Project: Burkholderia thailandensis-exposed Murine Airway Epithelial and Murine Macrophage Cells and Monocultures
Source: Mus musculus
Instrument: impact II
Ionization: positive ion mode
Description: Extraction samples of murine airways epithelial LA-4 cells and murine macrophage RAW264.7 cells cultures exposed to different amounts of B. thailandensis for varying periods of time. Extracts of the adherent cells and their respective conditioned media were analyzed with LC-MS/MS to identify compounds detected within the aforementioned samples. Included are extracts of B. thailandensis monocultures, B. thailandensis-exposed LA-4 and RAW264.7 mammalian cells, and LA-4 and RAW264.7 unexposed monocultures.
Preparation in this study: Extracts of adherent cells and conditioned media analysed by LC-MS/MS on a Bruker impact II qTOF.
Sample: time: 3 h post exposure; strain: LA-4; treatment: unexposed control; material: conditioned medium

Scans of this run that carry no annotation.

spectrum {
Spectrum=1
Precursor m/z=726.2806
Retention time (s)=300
100.039 (int. 0.02)
116.071 (int. 0.14)
136.076 (int. 0.05)
160.043 (int. 0.46)
174.058 (int. 0.46)
177.103 (int. 0.08)
217.065 (int. 0.07)
253.131 (int. 0.11)
263.122 (int. 0.07)
309.127 (int. 0.40)
331.109 (int. 0.04)
353.117 (int. 1.00)
375.099 (int. 0.11)
376.103 (int. 0.02)
}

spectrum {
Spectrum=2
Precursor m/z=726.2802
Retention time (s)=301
116.071 (int. 0.13)
128.053 (int. 0.10)
136.076 (int. 0.05)
160.043 (int. 0.46)
174.058 (int. 0.42)
177.102 (int. 0.08)
217.064 (int. 0.08)
253.131 (int. 0.06)
263.121 (int. 0.08)
309.127 (int. 0.42)
331.109 (int. 0.03)
335.106 (int. 0.03)
353.117 (int. 1.00)
375.098 (int. 0.06)
}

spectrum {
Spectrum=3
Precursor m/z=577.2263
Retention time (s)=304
114.037 (int. 0.10)
144.066 (int. 0.05)
160.043 (int. 1.00)
176.071 (int. 0.26)
193.096 (int. 0.04)
217.066 (int. 0.17)
335.107 (int. 0.11)
577.226 (int. 0.26)
}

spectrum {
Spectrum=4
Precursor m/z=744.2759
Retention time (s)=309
160.043 (int. 1.00)
162.076 (int. 0.07)
176.071 (int. 0.56)
217.065 (int. 0.05)
335.107 (int. 0.21)
410.138 (int. 0.19)
577.226 (int. 0.07)
}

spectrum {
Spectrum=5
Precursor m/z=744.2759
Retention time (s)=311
114.038 (int. 0.04)
160.043 (int. 1.00)
162.076 (int. 0.09)
176.071 (int. 0.59)
217.065 (int. 0.04)
335.106 (int. 0.29)
338.172 (int. 0.07)
410.138 (int. 0.10)
}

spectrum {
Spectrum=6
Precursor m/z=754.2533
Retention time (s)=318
114.037 (int. 0.04)
160.043 (int. 0.85)
162.076 (int. 0.17)
176.071 (int. 0.20)
217.064 (int. 0.09)
261.022 (int. 0.09)
335.107 (int. 0.16)
338.170 (int. 0.19)
355.064 (int. 1.00)
577.223 (int. 0.53)
}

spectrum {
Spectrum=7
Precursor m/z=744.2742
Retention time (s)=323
160.043 (int. 1.00)
162.077 (int. 0.09)
176.071 (int. 0.59)
335.106 (int. 0.25)
337.139 (int. 0.04)
355.063 (int. 0.09)
741.388 (int. 0.11)
}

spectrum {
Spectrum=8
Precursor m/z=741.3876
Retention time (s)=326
160.043 (int. 0.19)
176.071 (int. 0.11)
261.022 (int. 0.05)
355.064 (int. 0.24)
741.386 (int. 1.00)
}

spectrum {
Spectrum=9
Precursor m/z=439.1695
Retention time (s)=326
114.037 (int. 0.27)
144.065 (int. 0.06)
160.043 (int. 1.00)
176.071 (int. 0.12)
217.065 (int. 0.12)
335.108 (int. 0.05)
}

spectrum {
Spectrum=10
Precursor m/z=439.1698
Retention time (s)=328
114.037 (int. 0.25)
160.043 (int. 1.00)
162.076 (int. 0.10)
176.071 (int. 0.13)
217.064 (int. 0.09)
335.107 (int. 0.05)
}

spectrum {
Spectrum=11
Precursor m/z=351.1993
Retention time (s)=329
87.027 (int. 0.07)
91.055 (int. 0.35)
114.037 (int. 0.29)
116.072 (int. 0.04)
128.053 (int. 0.85)
136.077 (int. 0.09)
146.064 (int. 0.04)
160.043 (int. 1.00)
164.053 (int. 0.04)
174.059 (int. 0.59)
177.103 (int. 0.10)
217.064 (int. 0.13)
261.022 (int. 0.16)
309.127 (int. 0.84)
}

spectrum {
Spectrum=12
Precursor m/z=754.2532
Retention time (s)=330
144.066 (int. 0.02)
160.043 (int. 0.41)
162.076 (int. 0.11)
163.108 (int. 0.04)
176.071 (int. 0.10)
193.098 (int. 0.03)
217.065 (int. 0.04)
261.022 (int. 0.09)
335.107 (int. 0.09)
337.140 (int. 0.07)
355.063 (int. 1.00)
499.238 (int. 0.03)
577.225 (int. 0.29)
658.275 (int. 0.06)
}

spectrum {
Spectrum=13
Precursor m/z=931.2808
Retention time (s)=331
160.043 (int. 0.20)
162.076 (int. 0.03)
176.071 (int. 0.03)
261.022 (int. 0.03)
335.106 (int. 0.04)
337.140 (int. 0.03)
355.064 (int. 1.00)
577.225 (int. 0.16)
658.276 (int. 0.06)
}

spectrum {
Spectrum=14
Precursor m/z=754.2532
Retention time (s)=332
144.066 (int. 0.03)
160.043 (int. 0.40)
162.076 (int. 0.12)
163.108 (int. 0.04)
176.071 (int. 0.09)
193.097 (int. 0.03)
217.064 (int. 0.05)
261.022 (int. 0.09)
335.106 (int. 0.10)
337.139 (int. 0.07)
355.063 (int. 1.00)
499.240 (int. 0.03)
577.225 (int. 0.25)
658.276 (int. 0.06)
}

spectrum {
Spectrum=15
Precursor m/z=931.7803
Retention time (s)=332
160.043 (int. 0.19)
162.077 (int. 0.03)
176.071 (int. 0.03)
335.107 (int. 0.03)
337.141 (int. 0.04)
355.064 (int. 1.00)
577.225 (int. 0.13)
658.274 (int. 0.06)
}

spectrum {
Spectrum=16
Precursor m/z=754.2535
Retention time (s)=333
144.066 (int. 0.02)
160.043 (int. 0.42)
162.076 (int. 0.13)
163.108 (int. 0.04)
176.071 (int. 0.10)
193.098 (int. 0.03)
217.064 (int. 0.05)
261.022 (int. 0.09)
335.106 (int. 0.09)
337.139 (int. 0.07)
355.063 (int. 1.00)
499.239 (int. 0.02)
577.225 (int. 0.27)
658.275 (int. 0.05)
}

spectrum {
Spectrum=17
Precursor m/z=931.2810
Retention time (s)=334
160.043 (int. 0.22)
176.071 (int. 0.04)
261.022 (int. 0.03)
335.107 (int. 0.04)
355.064 (int. 1.00)
577.224 (int. 0.16)
658.274 (int. 0.05)
}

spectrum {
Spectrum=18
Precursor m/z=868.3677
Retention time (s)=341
118.086 (int. 0.08)
175.108 (int. 0.18)
227.066 (int. 0.04)
232.130 (int. 0.08)
271.141 (int. 0.05)
289.151 (int. 0.18)
418.193 (int. 0.07)
468.139 (int. 0.05)
504.157 (int. 0.17)
519.242 (int. 0.08)
868.367 (int. 1.00)
}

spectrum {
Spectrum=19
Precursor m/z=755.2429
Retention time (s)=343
160.043 (int. 0.16)
176.071 (int. 0.05)
230.080 (int. 0.04)
311.137 (int. 0.51)
355.065 (int. 0.28)
389.115 (int. 1.00)
577.225 (int. 0.12)
}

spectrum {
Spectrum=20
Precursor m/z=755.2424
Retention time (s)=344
160.043 (int. 0.17)
176.071 (int. 0.05)
230.080 (int. 0.06)
311.137 (int. 0.56)
355.064 (int. 0.28)
389.114 (int. 1.00)
577.225 (int. 0.07)
731.004 (int. 0.04)
}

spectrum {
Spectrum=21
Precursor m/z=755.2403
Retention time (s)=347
70.065 (int. 0.05)
160.044 (int. 0.08)
163.108 (int. 0.03)
230.079 (int. 0.05)
311.137 (int. 0.53)
355.064 (int. 0.18)
389.114 (int. 1.00)
644.969 (int. 0.05)
731.004 (int. 0.14)
}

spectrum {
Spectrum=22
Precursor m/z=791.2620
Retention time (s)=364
114.037 (int. 0.03)
160.043 (int. 1.00)
176.070 (int. 0.07)
217.065 (int. 0.20)
335.107 (int. 0.22)
367.133 (int. 0.31)
425.138 (int. 0.60)
}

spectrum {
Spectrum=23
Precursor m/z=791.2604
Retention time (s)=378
114.038 (int. 0.04)
160.043 (int. 1.00)
176.071 (int. 0.09)
217.064 (int. 0.26)
335.106 (int. 0.25)
367.133 (int. 0.29)
425.137 (int. 0.58)
}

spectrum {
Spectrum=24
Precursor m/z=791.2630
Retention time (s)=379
114.037 (int. 0.04)
160.043 (int. 1.00)
176.072 (int. 0.09)
217.064 (int. 0.24)
220.043 (int. 0.06)
335.106 (int. 0.22)
367.133 (int. 0.31)
425.138 (int. 0.59)
}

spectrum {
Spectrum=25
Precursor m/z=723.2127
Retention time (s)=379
160.043 (int. 0.03)
311.137 (int. 0.55)
389.114 (int. 1.00)
721.389 (int. 0.11)
}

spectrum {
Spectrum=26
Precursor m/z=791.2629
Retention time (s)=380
160.043 (int. 1.00)
176.071 (int. 0.08)
217.064 (int. 0.21)
220.043 (int. 0.08)
266.103 (int. 0.05)
335.106 (int. 0.23)
367.132 (int. 0.27)
425.137 (int. 0.66)
}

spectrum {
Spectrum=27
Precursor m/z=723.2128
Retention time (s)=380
198.054 (int. 0.05)
311.137 (int. 0.55)
389.115 (int. 1.00)
721.391 (int. 0.15)
}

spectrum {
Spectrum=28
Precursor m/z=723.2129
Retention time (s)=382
230.080 (int. 0.05)
311.137 (int. 0.59)
389.113 (int. 1.00)
721.388 (int. 0.17)
}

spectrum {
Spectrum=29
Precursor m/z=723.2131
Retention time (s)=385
230.078 (int. 0.06)
311.137 (int. 0.58)
389.114 (int. 1.00)
721.388 (int. 0.21)
}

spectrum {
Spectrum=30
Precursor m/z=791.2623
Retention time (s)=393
90.055 (int. 0.02)
114.038 (int. 0.04)
160.043 (int. 1.00)
176.070 (int. 0.10)
217.065 (int. 0.22)
220.043 (int. 0.08)
266.103 (int. 0.07)
290.070 (int. 0.02)
335.106 (int. 0.26)
367.132 (int. 0.32)
425.138 (int. 0.77)
}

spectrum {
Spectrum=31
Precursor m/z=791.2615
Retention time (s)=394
90.055 (int. 0.02)
114.037 (int. 0.04)
160.043 (int. 1.00)
176.071 (int. 0.09)
200.038 (int. 0.03)
217.064 (int. 0.22)
220.043 (int. 0.08)
266.103 (int. 0.08)
290.070 (int. 0.02)
335.106 (int. 0.26)
367.133 (int. 0.25)
425.138 (int. 0.75)
}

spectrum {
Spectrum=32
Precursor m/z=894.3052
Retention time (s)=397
90.055 (int. 0.05)
160.043 (int. 0.69)
176.071 (int. 0.03)
217.065 (int. 0.12)
309.126 (int. 0.08)
335.106 (int. 0.23)
353.116 (int. 0.10)
367.132 (int. 1.00)
}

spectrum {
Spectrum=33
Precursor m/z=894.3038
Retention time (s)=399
90.055 (int. 0.06)
160.043 (int. 0.73)
176.070 (int. 0.05)
217.064 (int. 0.14)
232.064 (int. 0.05)
309.127 (int. 0.09)
335.106 (int. 0.22)
353.116 (int. 0.11)
367.132 (int. 1.00)
}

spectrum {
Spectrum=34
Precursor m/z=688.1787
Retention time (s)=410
114.038 (int. 0.02)
160.043 (int. 0.39)
176.071 (int. 0.29)
182.025 (int. 0.18)
198.053 (int. 0.39)
217.064 (int. 0.04)
239.079 (int. 0.03)
309.127 (int. 0.09)
313.099 (int. 0.05)
335.107 (int. 0.25)
353.117 (int. 0.17)
354.121 (int. 0.04)
357.088 (int. 1.00)
521.128 (int. 0.03)
}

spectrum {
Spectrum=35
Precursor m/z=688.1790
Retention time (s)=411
114.038 (int. 0.02)
160.043 (int. 0.45)
176.071 (int. 0.31)
182.025 (int. 0.21)
198.053 (int. 0.41)
217.065 (int. 0.05)
239.080 (int. 0.02)
309.127 (int. 0.10)
313.100 (int. 0.05)
335.106 (int. 0.27)
353.117 (int. 0.21)
354.122 (int. 0.04)
357.088 (int. 1.00)
521.129 (int. 0.04)
}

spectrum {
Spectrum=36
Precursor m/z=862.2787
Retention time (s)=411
128.053 (int. 0.04)
160.043 (int. 0.71)
174.059 (int. 0.32)
176.071 (int. 0.21)
177.103 (int. 0.05)
217.065 (int. 0.06)
309.127 (int. 0.71)
353.117 (int. 1.00)
528.179 (int. 0.33)
}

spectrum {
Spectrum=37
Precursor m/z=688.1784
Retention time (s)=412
160.043 (int. 0.48)
176.071 (int. 0.31)
182.025 (int. 0.16)
198.053 (int. 0.42)
217.064 (int. 0.05)
239.079 (int. 0.02)
309.127 (int. 0.11)
313.099 (int. 0.06)
335.106 (int. 0.23)
353.117 (int. 0.24)
354.120 (int. 0.04)
355.068 (int. 0.02)
357.088 (int. 1.00)
521.129 (int. 0.03)
}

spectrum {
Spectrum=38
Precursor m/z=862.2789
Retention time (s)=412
128.053 (int. 0.03)
160.043 (int. 0.74)
174.059 (int. 0.34)
176.070 (int. 0.18)
217.065 (int. 0.07)
309.127 (int. 0.81)
335.106 (int. 0.11)
353.117 (int. 1.00)
528.180 (int. 0.35)
}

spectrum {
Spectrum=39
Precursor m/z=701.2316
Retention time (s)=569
114.037 (int. 0.27)
160.043 (int. 0.56)
171.059 (int. 0.12)
174.059 (int. 0.18)
186.059 (int. 0.42)
187.087 (int. 0.21)
203.085 (int. 0.40)
217.065 (int. 0.21)
289.100 (int. 0.13)
309.127 (int. 0.14)
321.127 (int. 0.44)
367.133 (int. 0.26)
494.142 (int. 0.13)
701.230 (int. 1.00)
}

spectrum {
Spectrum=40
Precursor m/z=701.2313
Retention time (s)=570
114.038 (int. 0.28)
160.043 (int. 0.49)
174.059 (int. 0.18)
186.059 (int. 0.40)
187.087 (int. 0.24)
203.085 (int. 0.42)
217.064 (int. 0.19)
220.043 (int. 0.13)
289.101 (int. 0.14)
309.128 (int. 0.17)
321.127 (int. 0.43)
367.132 (int. 0.25)
494.141 (int. 0.12)
701.230 (int. 1.00)
}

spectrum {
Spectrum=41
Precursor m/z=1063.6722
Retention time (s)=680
104.107 (int. 0.71)
184.074 (int. 1.00)
258.111 (int. 0.03)
502.330 (int. 0.05)
520.340 (int. 0.72)
526.329 (int. 0.04)
544.340 (int. 0.64)
1061.652 (int. 0.01)
1063.672 (int. 0.89)
}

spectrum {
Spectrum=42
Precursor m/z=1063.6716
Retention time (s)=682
104.107 (int. 0.73)
184.074 (int. 1.00)
258.111 (int. 0.03)
502.329 (int. 0.05)
520.341 (int. 0.72)
526.331 (int. 0.04)
544.341 (int. 0.62)
1063.672 (int. 0.91)
}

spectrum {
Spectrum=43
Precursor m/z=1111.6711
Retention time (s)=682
86.097 (int. 0.04)
104.107 (int. 0.83)
105.111 (int. 0.04)
184.074 (int. 0.97)
185.077 (int. 0.05)
258.111 (int. 0.03)
507.250 (int. 0.05)
526.330 (int. 0.06)
544.341 (int. 0.96)
550.330 (int. 0.06)
566.323 (int. 0.05)
568.340 (int. 0.85)
1109.655 (int. 0.04)
1111.673 (int. 1.00)
}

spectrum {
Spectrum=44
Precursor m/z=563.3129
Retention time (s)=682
104.107 (int. 1.00)
146.982 (int. 0.17)
343.195 (int. 0.04)
507.249 (int. 0.32)
563.313 (int. 0.42)
}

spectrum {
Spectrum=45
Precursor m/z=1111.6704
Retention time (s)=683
104.107 (int. 0.81)
105.110 (int. 0.04)
184.073 (int. 0.94)
185.077 (int. 0.05)
258.110 (int. 0.03)
507.247 (int. 0.03)
526.329 (int. 0.07)
544.340 (int. 1.00)
545.343 (int. 0.29)
550.330 (int. 0.06)
566.322 (int. 0.04)
568.340 (int. 0.89)
1109.654 (int. 0.03)
1111.671 (int. 0.94)
}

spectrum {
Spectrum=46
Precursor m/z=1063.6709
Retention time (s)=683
104.107 (int. 0.70)
184.073 (int. 1.00)
502.327 (int. 0.05)
520.340 (int. 0.62)
544.340 (int. 0.53)
1063.670 (int. 0.88)
}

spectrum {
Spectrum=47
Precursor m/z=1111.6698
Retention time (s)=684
104.107 (int. 0.84)
105.110 (int. 0.05)
184.073 (int. 1.00)
185.077 (int. 0.05)
258.110 (int. 0.03)
507.249 (int. 0.04)
526.330 (int. 0.06)
544.339 (int. 0.88)
550.330 (int. 0.05)
566.321 (int. 0.05)
568.339 (int. 0.76)
1109.650 (int. 0.03)
1111.670 (int. 0.92)
}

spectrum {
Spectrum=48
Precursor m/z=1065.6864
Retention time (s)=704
104.107 (int. 0.73)
184.073 (int. 1.00)
258.111 (int. 0.03)
478.329 (int. 0.07)
496.340 (int. 0.82)
552.346 (int. 0.04)
570.356 (int. 0.56)
1065.685 (int. 0.90)
}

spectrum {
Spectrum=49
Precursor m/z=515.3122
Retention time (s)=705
104.107 (int. 1.00)
146.982 (int. 0.18)
184.074 (int. 0.03)
459.248 (int. 0.35)
515.312 (int. 0.42)
}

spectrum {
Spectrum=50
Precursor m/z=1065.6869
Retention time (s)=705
104.107 (int. 0.78)
184.073 (int. 1.00)
478.330 (int. 0.06)
496.340 (int. 0.83)
518.322 (int. 0.02)
552.344 (int. 0.04)
568.338 (int. 0.03)
570.355 (int. 0.55)
1063.669 (int. 0.06)
1065.685 (int. 0.99)
}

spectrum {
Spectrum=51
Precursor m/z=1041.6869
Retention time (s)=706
104.107 (int. 0.77)
184.074 (int. 1.00)
258.110 (int. 0.04)
313.274 (int. 0.01)
478.330 (int. 0.07)
496.340 (int. 0.85)
528.345 (int. 0.06)
544.340 (int. 0.02)
546.356 (int. 0.67)
1039.670 (int. 0.03)
1041.687 (int. 0.98)
}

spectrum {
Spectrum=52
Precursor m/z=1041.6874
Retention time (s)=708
104.107 (int. 0.78)
184.073 (int. 1.00)
258.110 (int. 0.03)
478.329 (int. 0.06)
496.340 (int. 0.79)
528.345 (int. 0.05)
546.355 (int. 0.63)
1039.667 (int. 0.03)
1041.686 (int. 0.87)
}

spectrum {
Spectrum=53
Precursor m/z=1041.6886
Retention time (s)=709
104.107 (int. 0.63)
184.073 (int. 1.00)
258.111 (int. 0.03)
478.329 (int. 0.04)
496.340 (int. 0.60)
528.345 (int. 0.03)
544.339 (int. 0.03)
546.355 (int. 0.48)
1039.669 (int. 0.05)
1041.684 (int. 0.79)
}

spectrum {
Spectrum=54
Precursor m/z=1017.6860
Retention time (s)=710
104.107 (int. 0.15)
184.073 (int. 1.00)
185.077 (int. 0.06)
496.340 (int. 0.20)
522.355 (int. 0.07)
1017.685 (int. 0.34)
}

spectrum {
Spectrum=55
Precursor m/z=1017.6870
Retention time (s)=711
104.107 (int. 0.15)
184.074 (int. 1.00)
185.077 (int. 0.05)
478.329 (int. 0.02)
496.341 (int. 0.20)
522.356 (int. 0.07)
1017.687 (int. 0.32)
}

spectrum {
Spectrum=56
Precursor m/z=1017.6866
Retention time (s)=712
104.107 (int. 0.14)
184.074 (int. 1.00)
198.089 (int. 0.01)
496.340 (int. 0.18)
522.357 (int. 0.06)
1017.687 (int. 0.31)
}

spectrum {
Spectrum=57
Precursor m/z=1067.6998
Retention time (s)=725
104.107 (int. 1.00)
184.074 (int. 0.72)
485.264 (int. 0.28)
522.355 (int. 0.46)
544.338 (int. 0.33)
546.355 (int. 0.37)
1065.684 (int. 0.36)
1067.700 (int. 0.71)
}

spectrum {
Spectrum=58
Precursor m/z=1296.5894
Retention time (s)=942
637.306 (int. 0.06)
659.286 (int. 1.00)
660.290 (int. 0.37)
977.935 (int. 0.17)
1293.079 (int. 0.05)
1296.586 (int. 0.51)
}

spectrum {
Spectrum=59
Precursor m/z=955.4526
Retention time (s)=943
525.179 (int. 0.02)
581.242 (int. 0.28)
637.304 (int. 1.00)
}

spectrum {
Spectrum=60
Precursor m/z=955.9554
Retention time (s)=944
525.180 (int. 0.03)
581.243 (int. 0.29)
637.305 (int. 1.00)
}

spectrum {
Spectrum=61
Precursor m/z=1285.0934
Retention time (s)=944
637.305 (int. 1.00)
659.287 (int. 0.66)
966.444 (int. 0.15)
1273.600 (int. 0.53)
1285.093 (int. 0.25)
}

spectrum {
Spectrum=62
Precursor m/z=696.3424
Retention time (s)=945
83.050 (int. 0.02)
147.117 (int. 0.07)
239.047 (int. 0.05)
337.024 (int. 0.22)
393.087 (int. 0.32)
525.180 (int. 0.25)
581.242 (int. 0.44)
637.304 (int. 1.00)
659.286 (int. 0.15)
}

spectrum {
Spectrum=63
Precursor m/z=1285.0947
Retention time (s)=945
581.242 (int. 0.09)
637.304 (int. 1.00)
659.287 (int. 0.77)
966.445 (int. 0.14)
1273.602 (int. 0.46)
1285.093 (int. 0.21)
}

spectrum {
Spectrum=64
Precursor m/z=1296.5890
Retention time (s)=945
637.305 (int. 0.05)
659.286 (int. 1.00)
660.290 (int. 0.36)
977.433 (int. 0.18)
1293.602 (int. 0.04)
1296.585 (int. 0.55)
}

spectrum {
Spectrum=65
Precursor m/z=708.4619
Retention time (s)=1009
89.060 (int. 0.03)
184.074 (int. 0.13)
706.484 (int. 0.11)
708.462 (int. 1.00)
}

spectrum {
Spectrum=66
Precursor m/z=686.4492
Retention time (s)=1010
89.060 (int. 0.04)
184.073 (int. 0.27)
684.469 (int. 0.11)
686.448 (int. 1.00)
}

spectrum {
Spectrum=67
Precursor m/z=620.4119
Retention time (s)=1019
89.060 (int. 0.04)
617.931 (int. 0.10)
620.408 (int. 1.00)
}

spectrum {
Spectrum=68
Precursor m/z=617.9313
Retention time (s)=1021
89.060 (int. 0.29)
177.112 (int. 0.12)
617.931 (int. 1.00)
}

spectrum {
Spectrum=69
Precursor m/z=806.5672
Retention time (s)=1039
86.097 (int. 0.28)
146.982 (int. 1.00)
601.521 (int. 0.05)
623.501 (int. 0.11)
806.565 (int. 0.76)
}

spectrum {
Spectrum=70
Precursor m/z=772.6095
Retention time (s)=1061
89.060 (int. 0.07)
133.086 (int. 0.03)
184.074 (int. 1.00)
772.607 (int. 0.17)
}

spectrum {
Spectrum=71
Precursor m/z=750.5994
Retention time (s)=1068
184.073 (int. 0.21)
301.141 (int. 0.11)
413.266 (int. 1.00)
}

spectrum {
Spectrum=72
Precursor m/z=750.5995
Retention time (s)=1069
86.097 (int. 0.03)
184.074 (int. 0.28)
301.142 (int. 0.12)
413.267 (int. 1.00)
}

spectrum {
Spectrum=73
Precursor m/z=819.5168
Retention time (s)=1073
86.096 (int. 0.04)
184.074 (int. 0.75)
429.240 (int. 1.00)
}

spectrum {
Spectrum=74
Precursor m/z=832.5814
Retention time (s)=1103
86.097 (int. 0.15)
184.074 (int. 1.00)
341.307 (int. 0.04)
649.516 (int. 0.12)
832.581 (int. 0.52)
}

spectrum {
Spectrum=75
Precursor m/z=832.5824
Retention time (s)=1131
86.096 (int. 0.28)
95.085 (int. 0.03)
146.982 (int. 0.76)
184.073 (int. 1.00)
341.305 (int. 0.06)
649.516 (int. 0.14)
832.580 (int. 0.60)
}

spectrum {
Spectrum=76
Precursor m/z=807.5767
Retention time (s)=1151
86.096 (int. 0.03)
184.073 (int. 1.00)
782.562 (int. 0.03)
}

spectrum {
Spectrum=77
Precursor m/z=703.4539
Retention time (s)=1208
86.097 (int. 0.02)
184.074 (int. 1.00)
703.453 (int. 0.70)
}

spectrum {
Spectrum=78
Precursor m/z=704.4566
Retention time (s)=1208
86.096 (int. 0.01)
184.073 (int. 1.00)
704.458 (int. 0.33)
}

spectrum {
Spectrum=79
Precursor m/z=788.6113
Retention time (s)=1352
86.096 (int. 0.04)
124.087 (int. 0.20)
130.159 (int. 0.02)
184.073 (int. 1.00)
786.601 (int. 0.05)
788.615 (int. 0.10)
}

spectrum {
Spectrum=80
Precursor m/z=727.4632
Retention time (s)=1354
184.073 (int. 0.20)
685.434 (int. 1.00)
725.554 (int. 0.12)
}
